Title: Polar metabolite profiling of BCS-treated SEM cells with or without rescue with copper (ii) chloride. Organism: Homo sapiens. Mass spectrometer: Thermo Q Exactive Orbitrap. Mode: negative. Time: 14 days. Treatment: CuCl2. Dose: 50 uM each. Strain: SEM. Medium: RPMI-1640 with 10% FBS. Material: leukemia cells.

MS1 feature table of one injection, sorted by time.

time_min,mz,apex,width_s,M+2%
9.75,159.030,2.7e5,27,-
9.75,178.036,2.4e5,10,-
9.75,88.040,2.3e5,15,-
9.75,156.030,2.0e5,9,-
9.75,226.049,1.8e5,11,-
9.75,131.083,1.5e5,10,-
9.75,160.062,1.5e5,7,-
9.75,174.947,1.4e5,10,-
9.75,731.259,1.4e5,7,-
9.75,278.047,1.3e5,10,-
9.75,146.025,1.1e5,16,-
9.77,343.092,1.5e5,10,-
9.77,449.108,1.1e5,9,-
9.78,243.051,1.5e5,27,-
9.78,136.037,1.3e5,10,-
9.78,183.103,1.0e5,7,-
9.80,283.067,3.8e5,15,-
9.82,392.094,1.1e5,37,-
9.83,201.041,6.3e5,13,-
9.83,194.046,1.4e5,7,-
9.85,259.057,2.0e5,10,-
9.85,391.089,4.4e5,30,-
9.85,199.025,3.3e5,70,-
9.85,203.020,3.0e5,15,-
9.85,869.194,2.3e5,7,-
9.85,185.155,1.6e5,525,-
9.85,166.015,1.4e5,19,-
9.85,293.031,1.1e5,12,-
9.87,374.087,2.0e5,22,-
9.88,300.049,4.3e5,10,-
9.88,209.009,2.2e5,12,-
9.88,469.084,1.7e5,10,-
9.88,213.186,1.3e5,19,-
9.88,232.946,1.1e5,10,-
9.90,686.126,1.4e6,11,-
9.90,134.047,4.3e5,27,-
9.90,171.103,3.6e5,595,-
9.90,689.129,2.2e5,11,-
9.90,154.996,1.8e5,7,-
9.90,487.095,1.3e5,15,-
